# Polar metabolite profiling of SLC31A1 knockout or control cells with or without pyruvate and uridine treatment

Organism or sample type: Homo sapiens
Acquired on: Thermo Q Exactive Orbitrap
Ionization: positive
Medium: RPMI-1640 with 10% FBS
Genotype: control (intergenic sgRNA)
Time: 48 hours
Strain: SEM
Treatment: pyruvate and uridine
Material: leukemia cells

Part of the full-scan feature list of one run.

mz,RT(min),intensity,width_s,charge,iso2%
835.752,17.83,1.8e5,15,-,-
876.269,17.83,1.7e5,13,-,-
168.887,17.83,1.6e5,26,-,-
226.904,17.83,1.4e5,34,-,-
273.167,17.83,9.3e4,13,-,-
77.204,17.83,7.5e4,6,-,-
678.762,17.86,3.8e5,12,-,-
583.808,17.86,3.8e5,15,-,-
466.840,17.86,3.8e5,18,-,-
113.107,17.86,3.7e5,171,-,-
855.757,17.86,3.4e5,29,-,-
601.845,17.86,3.2e5,20,-,-
813.768,17.86,3.2e5,20,-,-
593.830,17.86,3.2e5,25,-,-
739.309,17.86,2.6e5,22,2,-
315.935,17.86,2.6e5,23,-,-
709.778,17.86,2.4e5,23,-,-
865.278,17.86,2.1e5,21,-,-
980.261,17.86,2.1e5,25,-,-
532.832,17.86,2.0e5,26,-,-
697.315,17.86,1.7e5,23,-,-
484.894,17.86,1.6e5,28,-,-
402.866,17.86,1.6e5,13,-,-
568.839,17.86,1.5e5,16,-,-
70.753,17.86,1.5e5,10,-,-
644.336,17.86,1.5e5,22,-,-
708.307,17.86,1.5e5,16,-,-
88.978,17.86,1.2e5,15,-,-
86.974,17.86,9.3e4,12,-,-
378.877,17.86,9.2e4,6,-,-
234.933,17.88,3.7e5,28,-,-
603.818,17.88,3.6e5,18,-,-
848.710,17.88,3.3e5,20,-,-
771.776,17.88,3.1e5,23,-,-
897.751,17.88,3.0e5,13,-,-
705.832,17.88,3.0e5,16,-,-
889.738,17.88,2.8e5,22,-,-
488.868,17.88,2.4e5,29,-,-
718.827,17.88,2.4e5,23,-,-
747.825,17.88,2.4e5,22,-,-
298.921,17.88,2.3e5,15,-,-
812.298,17.88,2.3e5,22,2,-
72.758,17.88,2.2e5,26,-,-
918.264,17.88,2.1e5,9,-,-
70.315,17.88,1.8e5,19,-,-
666.318,17.88,1.7e5,23,-,-
79.647,17.88,1.6e5,18,-,-
100.752,17.88,1.4e5,16,-,-
73.196,17.88,1.4e5,18,-,-
779.826,17.88,1.3e5,22,-,-
98.309,17.88,1.3e5,10,-,-
91.420,17.88,1.1e5,13,-,-
84.531,17.88,7.3e4,12,-,-
886.757,17.91,4.0e5,25,-,-
356.912,17.91,3.8e5,19,-,-
667.790,17.91,3.6e5,22,-,-
625.783,17.91,3.3e5,19,-,-
972.714,17.91,3.1e5,13,-,-
111.055,17.91,3.0e5,787,-,-
939.745,17.91,3.0e5,20,-,-
550.838,17.91,2.8e5,18,-,-
740.779,17.91,2.8e5,20,-,-
970.740,17.91,2.6e5,22,-,-
888.733,17.91,2.5e5,19,-,-
751.765,17.91,2.2e5,22,-,-
976.658,17.91,2.2e5,26,-,-
981.732,17.91,2.1e5,16,-,-
877.741,17.91,2.0e5,23,-,-
528.850,17.91,1.8e5,20,-,-
77.642,17.91,1.6e5,12,-,-
717.326,17.91,1.5e5,26,-,-
960.249,17.91,1.3e5,16,-,-
75.100,17.91,1.2e5,18,-,-
85.219,17.91,1.0e5,26,-,-
519.822,17.91,9.9e4,9,-,-
80.085,17.91,8.1e4,10,-,-
910.716,17.93,3.8e5,23,-,-
885.789,17.93,3.4e5,25,-,-
711.750,17.93,3.2e5,12,-,-
340.863,17.93,3.0e5,29,-,-
843.295,17.93,2.6e5,18,-,-
907.272,17.93,2.6e5,18,2,-
686.324,17.93,1.6e5,7,-,-
70.314,17.93,9.5e4,23,-,-
128.970,17.95,3.9e5,16,-,-
128.939,17.95,3.5e5,22,-,-
645.807,17.95,3.3e5,23,-,-
404.885,17.95,2.9e5,29,-,-
274.890,17.95,2.5e5,26,-,-
896.279,17.95,2.4e5,25,-,-
275.033,17.95,2.4e5,21,-,-
561.825,17.95,2.4e5,28,-,-
908.741,17.95,2.2e5,12,-,-
526.830,17.95,2.2e5,25,-,-
793.759,17.95,2.0e5,25,-,-
382.903,17.95,1.8e5,22,-,-
128.980,17.95,1.6e5,22,-,-
655.327,17.95,1.5e5,12,-,-
615.808,17.98,3.6e5,20,1,-
140.971,17.98,3.4e5,35,-,-
